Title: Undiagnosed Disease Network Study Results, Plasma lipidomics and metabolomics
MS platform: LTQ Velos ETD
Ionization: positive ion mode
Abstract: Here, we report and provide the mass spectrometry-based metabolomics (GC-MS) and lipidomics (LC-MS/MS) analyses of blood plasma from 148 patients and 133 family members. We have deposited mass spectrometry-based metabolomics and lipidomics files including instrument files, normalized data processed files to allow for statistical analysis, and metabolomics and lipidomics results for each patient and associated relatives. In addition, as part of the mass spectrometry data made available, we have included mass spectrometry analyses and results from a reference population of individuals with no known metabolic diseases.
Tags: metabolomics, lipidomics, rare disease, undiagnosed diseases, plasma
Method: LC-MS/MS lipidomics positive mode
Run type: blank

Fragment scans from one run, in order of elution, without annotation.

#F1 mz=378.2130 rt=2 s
361.209 100
360.226 45
343.235 23
336.208 7
333.307 10
332.228 12
318.294 12
301.147 11
248.180 15
169.221 12
159.129 9
157.059 35
155.143 11
141.124 13
139.107 9
123.137 29
115.050 35
113.117 24
111.071 28
109.125 15
99.114 42
97.133 26

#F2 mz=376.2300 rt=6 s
359.195 100
358.419 22
341.267 39
331.200 8
316.216 7
313.237 7
299.129 9
246.239 5
169.134 7
157.064 44
141.111 7
123.105 5
115.119 6
113.068 7
111.110 5
109.110 5
99.053 33

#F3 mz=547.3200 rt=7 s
530.314 69
529.415 100
528.640 65
512.296 39
511.332 15
503.361 19
502.415 12
501.341 12
489.331 20
487.156 39
484.329 13
471.391 19
470.340 13
459.314 37
449.196 11
427.287 18
417.194 63
384.856 12
359.244 14
305.092 13
303.305 11
137.084 12

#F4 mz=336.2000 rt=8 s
319.184 63
318.174 100
301.170 20
294.274 9
290.099 8
285.195 6
278.265 7
276.197 13
273.144 9
262.192 10
248.135 7
208.215 9
164.065 6
157.192 7
138.146 6
131.081 6
125.114 5
123.157 13
115.081 20
101.064 11
97.079 9
94.960 12

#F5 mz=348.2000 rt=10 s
331.196 100
330.227 36
313.153 25
303.265 7
288.200 9
285.250 9
273.058 4
185.239 5
183.217 5
171.101 4
169.123 9
157.133 4
127.038 5
123.122 6
115.132 6
111.083 5
99.068 12
97.084 8

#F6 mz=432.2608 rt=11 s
416.234 100
415.170 70
398.153 15
397.266 13
388.278 6
387.268 8
382.322 6
375.207 5
373.273 15
371.339 5
356.331 5
345.247 10
335.182 6
322.913 6
320.918 6
313.106 13
303.205 7
247.153 5
233.139 6
227.158 5
113.091 6
109.114 4

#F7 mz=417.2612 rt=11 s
401.210 100
400.190 17
383.125 25
373.342 12
358.261 6
355.227 10
343.266 5
341.157 13
288.254 4
169.031 6
157.163 12
139.055 4
123.142 5
113.096 6
111.143 4
98.989 8
97.097 6

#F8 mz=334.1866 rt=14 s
317.151 100
316.305 49
299.190 18
289.243 11
274.061 8
257.203 8
171.144 20
169.185 33
167.132 14
157.109 19
149.075 17
131.079 8
127.123 10
124.997 11
123.151 13
115.131 17
113.148 20
110.995 13
109.110 10
101.069 24
99.131 18
97.100 29

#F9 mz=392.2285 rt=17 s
375.219 100
374.297 40
357.228 33
347.293 7
341.258 7
332.265 9
329.271 19
280.251 9
262.164 8
171.121 8
169.157 6
157.058 28
149.115 12
141.150 11
139.137 8
127.077 7
125.111 8
115.113 14
113.041 28
111.084 8
99.072 26
97.132 13

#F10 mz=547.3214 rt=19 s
530.387 77
529.496 100
528.696 96
512.404 46
503.329 21
501.503 20
489.316 30
487.070 25
472.173 14
471.265 13
469.269 12
459.356 22
449.115 30
427.221 25
417.227 58
415.078 14
403.227 15
401.210 13
374.193 16
359.171 19
343.324 12
303.107 15

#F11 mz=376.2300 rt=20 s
359.210 100
358.373 16
341.198 38
331.212 6
313.245 6
301.231 4
299.144 7
246.209 4
169.109 7
157.070 52
141.146 5
125.136 4
123.131 5
115.055 5
113.064 8
111.134 5
99.065 27
97.130 10

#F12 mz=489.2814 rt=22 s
480.798 78
477.961 11
472.269 84
471.162 100
454.318 34
453.410 10
445.300 14
444.274 11
431.194 22
429.200 26
426.320 10
412.106 10
401.290 31
390.997 9
389.189 11
385.234 9
369.212 17
359.252 16
317.325 9
300.939 9
283.233 10
122.991 12

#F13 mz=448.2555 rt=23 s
431.235 100
430.426 30
429.522 6
413.142 41
403.351 7
385.340 14
381.393 6
371.238 14
318.287 35
301.205 6
204.169 9
169.042 26
157.016 12
141.108 14
125.056 7
123.154 18
115.105 14
113.116 13
111.150 8
109.138 12
99.082 15
97.062 11

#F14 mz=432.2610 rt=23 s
416.165 100
415.236 65
398.266 16
397.409 7
387.227 9
382.223 5
375.223 7
373.113 19
372.211 5
370.215 5
355.813 7
351.083 4
345.242 4
335.193 6
329.232 5
322.881 5
320.958 5
313.125 5
305.215 5
303.248 5
235.142 4
99.077 6

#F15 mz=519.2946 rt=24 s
510.939 9
502.312 61
501.527 82
500.695 100
484.215 33
475.277 14
473.362 10
461.296 25
459.137 30
431.351 17
421.015 17
399.199 11
389.236 25
387.130 11
349.261 9
327.250 10
319.150 9
289.201 9
281.294 11
280.292 21
263.222 10
262.250 8

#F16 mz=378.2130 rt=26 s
361.168 100
360.268 68
343.220 32
320.178 8
318.123 18
315.235 13
280.063 11
248.210 27
231.027 12
171.124 10
169.081 8
159.112 17
157.145 60
155.140 13
141.121 26
127.078 9
125.120 13
123.157 27
115.067 36
101.075 18
97.013 32
95.133 16

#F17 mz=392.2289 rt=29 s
375.155 100
374.175 51
357.321 32
341.053 11
329.161 16
280.183 8
262.168 9
170.977 9
169.065 11
157.128 27
155.199 7
149.089 14
143.123 7
125.083 8
123.005 10
115.155 13
113.014 27
111.049 9
109.128 8
101.098 9
99.026 28
97.034 18

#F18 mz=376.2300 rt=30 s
359.164 100
358.268 13
357.421 4
341.167 46
331.202 10
316.195 5
313.281 5
301.117 6
299.074 7
246.243 6
171.135 5
169.135 9
157.040 56
139.098 5
123.081 8
115.095 6
113.015 10
111.084 7
99.029 39

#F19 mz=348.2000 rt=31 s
331.180 100
330.118 44
312.998 40
304.061 4
303.154 8
302.290 6
288.335 7
285.315 8
271.306 5
260.196 5
243.257 5
171.042 6
169.105 12
157.063 5
155.102 6
127.059 4
125.087 4
123.137 8
115.080 4
113.011 12
99.067 7
97.133 11

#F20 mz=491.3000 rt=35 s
474.362 61
473.367 100
472.691 21
456.328 19
455.560 9
447.318 16
446.510 7
445.359 8
433.261 25
431.260 23
429.361 7
428.354 7
403.409 23
393.244 7
391.219 7
389.301 7
377.362 11
361.121 21
321.250 9
319.138 7
286.189 6
263.168 7

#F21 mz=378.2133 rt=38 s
361.257 100
360.231 79
343.220 26
342.141 14
320.270 16
318.099 30
315.070 13
311.240 12
301.265 14
248.112 25
231.163 22
169.160 11
159.115 16
157.121 52
141.128 25
139.043 12
123.058 30
115.090 53
113.058 47
99.060 98
97.107 46
85.121 17

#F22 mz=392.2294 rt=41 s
375.200 100
374.384 74
357.268 48
347.382 7
346.375 7
341.257 7
332.274 9
329.116 24
280.186 17
262.185 9
171.149 9
169.106 12
157.070 32
149.109 17
139.106 8
125.143 12
123.161 16
115.074 13
113.030 34
111.044 11
109.052 8
99.021 28

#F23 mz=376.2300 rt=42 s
359.207 100
358.427 21
341.129 44
331.236 10
316.299 4
313.209 7
299.069 9
246.231 6
181.221 5
169.116 8
157.039 53
141.097 6
125.130 5
123.080 7
115.097 7
113.104 8
101.141 6
99.047 31
97.050 14

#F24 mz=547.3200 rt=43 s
530.300 86
529.428 100
528.638 67
512.354 29
511.395 18
503.424 12
501.497 13
489.367 35
487.255 25
485.365 14
473.405 12
471.348 22
459.264 18
449.146 29
433.331 16
427.139 11
417.133 55
357.331 15
347.245 12
343.236 13
233.189 11
123.072 11

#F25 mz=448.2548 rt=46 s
431.231 100
430.364 26
429.421 7
413.265 33
403.303 12
385.226 14
373.069 7
371.209 15
318.240 38
204.152 10
187.237 12
169.094 20
157.041 17
141.135 10
127.028 7
123.101 12
115.145 14
113.136 12
109.080 11
101.035 9
99.049 16
97.060 14

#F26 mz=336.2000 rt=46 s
319.184 83
318.238 100
308.365 9
301.244 28
300.172 12
294.174 13
278.180 11
276.169 17
273.229 8
269.229 7
248.240 7
235.836 9
222.040 10
164.147 7
157.035 15
141.077 6
130.976 8
123.163 16
115.106 13
113.088 9
111.138 15
101.115 17

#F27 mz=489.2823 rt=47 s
480.849 74
477.755 8
472.290 100
471.235 99
461.425 10
454.235 27
453.317 12
447.476 9
445.346 11
443.439 13
431.355 12
429.425 24
415.283 8
413.310 8
412.339 9
401.238 15
391.225 14
377.283 8
369.235 16
359.285 17
357.336 9
255.291 9

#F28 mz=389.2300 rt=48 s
371.242 100
358.330 73
303.175 66
253.743 65
234.243 61
217.766 65
121.101 83
115.076 84
109.065 75
102.014 79

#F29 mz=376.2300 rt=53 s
359.168 100
358.327 15
341.161 42
331.131 10
316.206 5
313.265 8
299.108 8
169.051 5
157.058 47
141.108 4
123.145 7
115.113 7
113.049 9
111.104 6
101.100 4
99.036 31
97.060 9

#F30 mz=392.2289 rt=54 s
375.185 100
374.320 52
373.274 7
357.161 52
356.161 11
347.193 9
341.238 11
332.152 14
329.223 17
262.220 12
171.181 9
157.124 30
149.017 14
141.157 9
127.134 10
125.098 12
115.154 11
113.059 24
111.069 11
101.058 9
99.086 29
97.085 18

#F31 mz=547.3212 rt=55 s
538.784 18
530.278 97
529.445 100
528.716 75
515.357 12
512.323 36
511.364 16
489.370 27
487.293 40
485.294 17
473.289 11
470.384 16
459.261 15
449.018 38
447.354 15
433.321 11
427.273 21
417.267 63
371.297 12
291.319 12
255.083 11
123.119 11

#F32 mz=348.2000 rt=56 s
331.128 100
330.172 38
313.199 39
312.362 7
303.223 7
297.071 5
288.164 9
285.176 10
271.118 6
226.992 5
185.171 5
169.116 17
165.191 5
157.040 9
155.116 6
123.140 5
115.045 9
113.056 12
111.059 5
101.119 8
99.058 11
97.129 11

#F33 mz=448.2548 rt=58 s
431.166 100
430.293 23
429.232 7
413.218 43
403.251 8
385.150 11
371.191 12
318.242 33
204.197 9
187.142 7
169.080 24
157.020 13
154.946 7
141.125 12
139.056 8
123.040 17
115.030 16
113.079 11
111.058 8
109.058 10
99.074 12
97.025 11

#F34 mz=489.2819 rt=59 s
480.814 80
472.220 100
471.088 87
454.265 33
445.343 12
444.363 13
443.332 16
431.171 28
429.323 25
427.400 11
426.157 16
414.012 11
401.254 22
398.434 11
391.152 12
369.227 11
359.238 28
345.228 11
341.144 10
285.007 10
283.213 12
211.193 10

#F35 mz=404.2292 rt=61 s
387.259 100
385.341 5
369.185 18
359.212 11
341.285 14
274.261 5
156.967 5
123.101 5
99.096 5

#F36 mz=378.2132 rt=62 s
361.156 97
360.086 100
343.093 44
318.219 23
301.300 14
290.225 13
248.196 40
231.152 18
171.172 15
157.069 63
155.176 21
142.164 11
141.034 30
139.105 24
123.151 31
115.153 41
113.063 56
111.068 39
101.120 22
99.080 70
97.085 44
85.112 19

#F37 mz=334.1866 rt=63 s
317.153 100
316.281 50
299.215 18
289.126 13
274.265 11
241.193 9
215.174 12
187.140 15
169.177 25
167.116 10
157.113 28
149.092 20
131.021 8
127.093 12
123.076 7
115.135 11
113.131 29
111.079 14
109.053 13
101.027 27
99.120 18
97.070 25

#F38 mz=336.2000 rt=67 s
319.185 67
318.276 100
308.311 6
301.228 9
294.286 7
292.159 7
290.340 9
278.196 14
276.215 16
274.345 8
273.185 9
248.175 12
247.198 6
189.207 6
159.117 9
157.049 7
138.049 6
131.139 7
123.156 11
113.092 8
101.110 16
99.049 23

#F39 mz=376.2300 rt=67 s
359.197 100
341.270 45
340.385 6
331.168 8
316.059 5
313.229 8
299.107 7
246.214 5
183.149 5
169.168 8
157.025 49
153.182 4
141.134 5
123.126 6
115.123 9
113.138 9
111.111 7
109.123 4
101.094 5
99.042 39
97.055 12

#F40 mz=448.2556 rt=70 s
431.195 100
430.350 23
429.347 8
413.156 42
403.212 12
397.086 7
388.219 9
385.140 15
371.171 18
318.123 46
301.043 9
187.028 9
169.015 26
157.056 13
141.085 7
123.102 16
115.073 16
113.103 10
109.070 11
100.989 8
98.988 17
97.057 14

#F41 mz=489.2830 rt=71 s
480.787 68
472.224 74
471.234 100
457.252 7
454.343 24
453.554 7
445.215 15
444.241 10
443.358 11
441.538 7
431.253 18
429.249 21
426.388 12
415.224 9
412.405 9
401.201 15
391.158 12
385.105 6
369.157 13
359.224 15
341.233 6
283.167 10

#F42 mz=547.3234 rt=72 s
530.283 86
529.351 100
528.593 56
512.316 29
511.469 12
503.441 15
501.308 18
489.207 20
487.233 29
485.528 9
459.305 18
449.221 29
447.334 11
433.199 9
431.306 14
427.273 16
417.274 44
415.238 15
371.295 9
361.258 11
359.207 15
343.236 10

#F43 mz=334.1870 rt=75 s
317.249 100
316.222 45
299.186 34
271.222 13
257.031 10
243.122 8
215.062 15
187.158 7
171.177 25
169.174 21
167.048 18
157.029 20
155.061 8
149.091 13
139.160 7
115.069 21
113.107 36
111.143 10
109.136 18
101.130 25
99.103 18
85.104 6

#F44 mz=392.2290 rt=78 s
375.147 100
374.259 59
373.206 10
357.105 40
356.336 9
347.213 9
332.264 9
329.238 12
280.197 8
262.184 13
169.131 10
157.136 22
148.996 10
126.939 8
125.054 9
123.054 14
115.065 14
113.112 26
111.064 13
109.091 8
99.061 27
97.032 25

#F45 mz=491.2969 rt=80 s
483.857 6
475.242 90
474.361 100
457.369 40
441.386 8
434.340 6
432.267 28
429.146 9
425.331 8
415.339 10
362.288 26
345.365 7
171.213 8
169.130 7
157.100 17
141.148 8
139.118 7
127.133 8
123.051 23
115.044 10
113.058 8
111.081 13

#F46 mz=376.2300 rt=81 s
359.181 100
358.390 22
341.179 43
331.118 6
316.277 5
313.180 7
299.126 8
271.203 5
246.183 5
171.017 5
169.042 7
157.065 54
153.160 5
141.093 7
139.062 6
123.105 7
115.075 7
113.117 9
111.039 6
109.024 4
99.035 41
97.100 12

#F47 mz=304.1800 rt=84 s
287.131 100
286.158 19
269.165 16
259.320 5
241.144 7
227.166 4
215.249 6
169.118 9
141.175 5
113.107 5
99.053 8

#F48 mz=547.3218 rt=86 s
530.274 89
529.397 100
528.518 47
512.353 65
503.280 27
489.225 35
487.061 34
485.251 15
471.233 14
470.339 15
459.316 16
453.358 12
449.141 24
431.285 13
427.094 13
417.229 52
416.304 14
359.257 13
357.362 12
343.344 12
341.242 14
245.248 12

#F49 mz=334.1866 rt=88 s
317.109 100
316.324 43
299.066 13
289.214 7
274.170 9
271.065 9
257.030 7
215.151 14
187.100 8
171.026 22
169.005 23
167.126 11
157.099 9
155.072 7
149.027 18
123.084 9
115.040 16
113.080 21
111.118 15
109.091 14
101.138 29
98.999 17

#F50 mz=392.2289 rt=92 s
375.183 100
374.345 47
373.421 13
357.225 25
341.202 10
333.269 7
332.226 7
329.141 13
262.278 10
171.142 7
167.175 8
157.015 27
148.988 12
127.159 7
125.132 8
123.147 11
115.109 10
113.056 24
111.093 10
101.049 7
99.061 32
97.089 16

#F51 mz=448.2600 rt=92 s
432.080 9
431.258 100
413.208 52
403.384 14
385.196 19
371.219 16
318.238 51
301.236 10
229.207 9
204.259 11
171.140 9
169.056 30
157.082 18
141.082 13
139.134 10
137.134 10
127.150 10
123.063 17
115.057 19
113.153 15
111.136 13
99.058 19

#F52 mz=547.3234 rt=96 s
538.976 11
530.441 69
529.543 100
528.718 63
512.342 38
511.375 13
503.031 16
489.308 23
487.151 34
484.412 8
471.329 9
470.386 15
459.295 20
449.174 20
447.355 9
417.143 54
403.385 9
373.355 9
363.308 9
343.152 14
283.245 8
255.149 9

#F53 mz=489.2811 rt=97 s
480.933 84
472.338 97
471.257 100
470.320 16
454.380 28
453.317 15
445.251 11
444.415 18
431.328 19
429.245 31
427.242 10
426.274 10
415.239 10
412.426 12
401.286 18
391.133 21
389.259 10
369.131 13
359.305 19
313.223 10
270.303 11
123.080 11

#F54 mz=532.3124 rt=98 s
524.968 56
522.094 13
516.292 50
515.206 100
498.313 28
497.225 8
489.289 14
487.370 8
475.391 15
473.251 30
459.223 11
457.352 9
445.147 15
435.195 11
433.157 8
417.376 9
403.326 24
387.224 10
360.327 9
345.205 8
343.180 10
269.188 8

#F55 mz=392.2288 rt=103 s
375.189 100
374.285 48
373.286 8
357.184 41
347.272 8
341.199 8
332.270 11
329.199 19
171.159 11
169.130 8
157.105 27
153.110 9
149.084 10
141.163 9
139.139 7
127.117 9
123.122 11
115.156 15
113.046 32
111.119 9
99.057 25
97.111 21

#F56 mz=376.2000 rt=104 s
359.162 100
358.404 20
357.369 4
341.133 37
331.242 8
316.179 5
313.132 5
299.225 10
246.085 4
171.085 4
169.153 11
157.038 52
141.106 6
123.117 8
115.085 4
113.046 9
111.100 7
99.076 38
97.112 9

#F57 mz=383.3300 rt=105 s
383.328 100
366.081 4
365.181 75
347.308 10
337.215 12
325.255 4
323.123 17
309.149 6
295.155 17
281.061 5
269.103 4
267.052 5
253.111 18
251.087 6
223.096 4
209.098 5
195.072 7
180.984 5
163.094 4
157.070 4
137.062 8
123.036 9

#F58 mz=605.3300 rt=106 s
588.370 54
587.547 100
586.859 89
570.338 42
569.405 16
561.256 19
559.796 16
547.314 28
545.252 48
543.402 20
517.318 37
507.106 26
491.311 14
475.308 95
474.289 14
447.375 17
419.174 21
417.291 14
415.266 15
405.232 15
401.205 14
245.170 19

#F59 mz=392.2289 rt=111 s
375.255 100
374.315 57
357.136 45
356.217 9
341.221 8
332.297 10
329.069 15
262.109 7
171.088 12
169.094 9
157.041 16
149.149 13
141.082 8
127.083 9
125.105 10
123.124 7
115.126 14
113.056 19
111.100 10
109.148 7
99.135 26
97.009 19

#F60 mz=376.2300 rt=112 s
359.198 100
358.135 13
341.259 38
331.240 6
316.291 4
313.187 4
299.107 5
246.254 5
169.143 9
157.067 48
141.135 5
123.133 7
115.103 8
113.086 6
99.047 31
97.098 11

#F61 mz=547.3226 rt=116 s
530.266 83
529.465 100
528.653 60
512.363 38
511.401 18
503.367 12
502.283 12
489.333 39
487.184 35
483.380 12
473.317 10
470.335 12
459.239 25
453.315 14
449.101 19
443.249 12
433.254 13
427.163 11
417.237 51
415.079 14
389.298 13
267.227 11

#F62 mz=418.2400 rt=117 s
401.188 100
400.216 19
383.177 24
373.230 9
367.224 5
358.250 5
355.241 9
341.267 11
288.299 6
169.127 6
157.163 8
153.099 5
123.034 7
113.030 6
109.099 5
99.043 9

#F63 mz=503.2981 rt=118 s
486.284 100
485.212 97
473.277 8
468.245 36
467.498 11
459.344 9
457.355 12
445.301 15
443.118 29
440.308 7
429.262 7
427.280 10
415.301 18
405.114 13
387.277 9
373.244 15
371.350 14
309.298 11
286.212 8
265.288 14
264.222 25
123.128 9
